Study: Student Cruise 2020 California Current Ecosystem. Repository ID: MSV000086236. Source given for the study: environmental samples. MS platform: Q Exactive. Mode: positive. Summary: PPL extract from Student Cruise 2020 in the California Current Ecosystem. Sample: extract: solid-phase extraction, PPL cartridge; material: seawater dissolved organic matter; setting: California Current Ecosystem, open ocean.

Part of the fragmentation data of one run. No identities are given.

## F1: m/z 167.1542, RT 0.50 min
# Peak m/z | I
167.1542 | 479
143.9968 | 55
125.9861 | 32
120.9810 | 165
102.9706 | 256
84.9602 | 1000

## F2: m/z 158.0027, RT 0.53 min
# Peak m/z | I
158.0026 | 31
125.0026 | 1000
111.9686 | 44
106.9923 | 847
98.0970 | 35
97.0080 | 583
78.9976 | 173

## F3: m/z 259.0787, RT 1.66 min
# Peak m/z | I
259.0788 | 1000
241.1195 | 34
199.1097 | 31
185.1005 | 41
182.0818 | 28
138.0550 | 38
137.0596 | 24
130.0862 | 54
128.0710 | 40
125.0598 | 25
111.0441 | 28
110.0602 | 39
102.0554 | 25
84.0450 | 31

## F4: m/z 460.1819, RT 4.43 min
# Peak m/z | I
425.1433 | 943
411.1288 | 510
407.1294 | 1000
397.1526 | 548
393.1165 | 729
379.1394 | 976
365.1234 | 784
361.1283 | 603
347.1126 | 896
333.0968 | 497
319.1175 | 527
315.1234 | 494
301.1077 | 633
273.1122 | 510

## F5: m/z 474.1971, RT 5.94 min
# Peak m/z | I
439.1558 | 658
425.1419 | 816
407.1304 | 1000
379.1387 | 933
365.1237 | 569
361.1281 | 807
347.1128 | 858
333.1341 | 590
329.1024 | 596
319.1185 | 667
301.1077 | 711
287.0919 | 565
259.0970 | 587
184.0733 | 785

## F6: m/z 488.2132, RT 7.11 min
# Peak m/z | I
439.1578 | 821
421.1440 | 988
407.1300 | 643
393.1535 | 978
389.1187 | 630
379.1374 | 959
375.1433 | 658
361.1275 | 1000
343.1172 | 613
333.1325 | 678
329.1014 | 610
319.1170 | 600
315.1220 | 799
301.1066 | 934

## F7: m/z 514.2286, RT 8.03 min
# Peak m/z | I
465.1736 | 839
447.1581 | 736
433.1450 | 536
419.1687 | 699
415.1314 | 538
405.1554 | 774
387.1407 | 1000
373.1263 | 554
359.1487 | 579
355.1177 | 600
345.1336 | 632
341.1385 | 612
327.1226 | 617
313.1067 | 543

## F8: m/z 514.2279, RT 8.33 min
# Peak m/z | I
496.3437 | 902
465.1722 | 1000
433.1432 | 712
419.1657 | 754
405.1531 | 880
387.1417 | 946
373.1288 | 819
359.1505 | 782
355.1178 | 732
345.1342 | 803
327.1601 | 641
327.1234 | 879
299.1286 | 713
285.1130 | 785

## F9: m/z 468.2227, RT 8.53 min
# Peak m/z | I
468.2172 | 780
419.1694 | 1000
401.1533 | 649
391.1766 | 627
387.1432 | 496
373.1644 | 682
359.1484 | 691
341.1383 | 792
331.1543 | 453
327.1220 | 446
313.1436 | 661
299.1279 | 496
281.1169 | 461
253.1231 | 448

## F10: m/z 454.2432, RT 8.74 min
# Peak m/z | I
419.2127 | 730
405.1924 | 1000
405.1535 | 998
387.1810 | 960
377.1574 | 750
359.1863 | 767
359.1485 | 686
345.1709 | 737
345.1333 | 737
327.1600 | 811
327.1227 | 598
313.1438 | 601
299.1649 | 591
299.1287 | 663

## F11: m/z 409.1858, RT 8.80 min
# Peak m/z | I
409.1908 | 991
377.1578 | 672
331.1539 | 649
317.1385 | 875
299.1641 | 1000
299.1279 | 943
285.1122 | 649
271.1329 | 734
257.1173 | 881
243.1012 | 536
239.1102 | 632
229.1224 | 805
211.1126 | 582
179.0705 | 659

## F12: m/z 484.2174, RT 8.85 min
# Peak m/z | I
435.1567 | 1000
417.1984 | 583
407.1647 | 576
403.1308 | 561
389.2018 | 525
375.1410 | 831
357.1703 | 665
357.1325 | 556
343.1176 | 563
329.1380 | 604
315.1228 | 582
301.1435 | 541
269.1171 | 512
101.0602 | 822

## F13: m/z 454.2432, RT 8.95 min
# Peak m/z | I
419.2096 | 646
418.2694 | 855
416.2716 | 782
405.1918 | 1000
405.1519 | 726
387.1827 | 774
377.1565 | 578
359.1858 | 740
345.1702 | 616
345.1330 | 742
327.1597 | 787
299.1646 | 596
285.1122 | 668
184.0731 | 780

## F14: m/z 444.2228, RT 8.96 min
# Peak m/z | I
444.2277 | 1000
395.1722 | 638
377.1578 | 342
363.1451 | 582
349.1662 | 329
335.1505 | 575
317.1393 | 456
303.1243 | 477
289.1449 | 323
285.1134 | 367
275.1291 | 334
257.1173 | 394
243.1014 | 338
215.1067 | 331

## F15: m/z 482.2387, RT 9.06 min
# Peak m/z | I
482.2361 | 997
433.1863 | 1000
415.1720 | 641
405.1930 | 508
401.1575 | 490
387.1797 | 607
373.1647 | 650
355.1537 | 682
327.1591 | 538
313.1435 | 513
309.1483 | 473
295.1328 | 551
107.0858 | 458
104.1076 | 459

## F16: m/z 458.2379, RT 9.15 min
# Peak m/z | I
422.2682 | 1000
409.1927 | 720
409.1462 | 400
391.1749 | 478
377.1599 | 643
359.1487 | 446
349.1652 | 641
331.1545 | 724
317.1392 | 555
299.1284 | 531
289.1442 | 499
285.1126 | 409
271.1334 | 591
229.1227 | 388

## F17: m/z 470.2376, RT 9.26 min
# Peak m/z | I
470.2441 | 1000
421.1873 | 531
403.1721 | 272
389.1592 | 368
375.1800 | 259
371.1484 | 269
361.1647 | 375
343.1539 | 345
329.1383 | 299
315.1592 | 250
311.1277 | 312
301.1431 | 327
283.1329 | 276
255.1386 | 251

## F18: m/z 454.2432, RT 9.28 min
# Peak m/z | I
419.2083 | 495
405.1917 | 1000
387.1804 | 723
373.1653 | 582
359.1859 | 707
355.1543 | 470
345.1700 | 740
327.1597 | 881
313.1433 | 505
299.1645 | 481
285.1487 | 517
267.1382 | 486
184.0733 | 986
104.1074 | 737

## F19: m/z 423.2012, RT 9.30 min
# Peak m/z | I
391.1752 | 780
359.1478 | 608
345.1696 | 644
331.1541 | 938
313.1434 | 947
299.1280 | 863
285.1485 | 792
271.1329 | 1000
257.1169 | 701
253.1232 | 788
243.1377 | 650
229.1227 | 624
225.1278 | 689
107.0861 | 631

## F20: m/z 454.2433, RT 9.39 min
# Peak m/z | I
405.1916 | 1000
387.1811 | 602
373.1643 | 579
359.1853 | 666
355.1539 | 438
345.1702 | 663
345.1325 | 471
327.1591 | 730
313.1434 | 515
299.1642 | 580
285.1486 | 501
267.1383 | 530
184.0733 | 530
104.1074 | 456

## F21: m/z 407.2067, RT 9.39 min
# Peak m/z | I
375.1831 | 718
343.1548 | 708
329.1751 | 668
315.1597 | 719
315.1232 | 584
301.1439 | 543
297.1487 | 1000
283.1330 | 631
269.1541 | 695
259.0968 | 655
255.1382 | 709
255.1019 | 568
241.1222 | 592
227.1072 | 594

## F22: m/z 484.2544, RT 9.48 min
# Peak m/z | I
435.2100 | 1000
417.1886 | 667
407.2128 | 477
403.1770 | 754
385.1650 | 572
375.1826 | 746
375.1378 | 509
357.1714 | 684
343.1551 | 571
325.1449 | 495
315.1604 | 575
297.1497 | 620
283.1339 | 581
241.1231 | 509

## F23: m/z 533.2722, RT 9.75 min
# Peak m/z | I
533.2683 | 1000
461.3718 | 128
189.1241 | 103
145.1008 | 96
135.0807 | 93
119.0860 | 105
110.0967 | 182
109.0650 | 99
107.0859 | 121
105.0703 | 143
95.0861 | 93
95.0499 | 100
93.0702 | 110
81.0704 | 146

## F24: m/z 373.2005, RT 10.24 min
# Peak m/z | I
373.1998 | 1000
341.1747 | 701
313.1801 | 650
281.1539 | 675
277.1582 | 448
223.1126 | 448
199.1119 | 676
197.1325 | 498
171.1169 | 521
157.1010 | 465
133.1011 | 572
119.0858 | 565
105.0702 | 424
93.0704 | 502

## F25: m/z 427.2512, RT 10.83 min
# Peak m/z | I
395.2219 | 619
173.0961 | 537
145.1013 | 649
133.1016 | 813
131.0858 | 592
123.1170 | 490
121.1017 | 776
119.0858 | 718
109.1014 | 947
107.0860 | 975
105.0702 | 593
95.0861 | 1000
93.0703 | 910
81.0706 | 960

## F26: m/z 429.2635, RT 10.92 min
# Peak m/z | I
429.2600 | 1000
411.2481 | 389
379.2253 | 297
159.1172 | 217
133.1014 | 246
121.1016 | 222
119.0861 | 326
115.0581 | 222
113.0424 | 223
109.1014 | 300
107.0859 | 293
95.0862 | 327
93.0704 | 281
81.0706 | 289
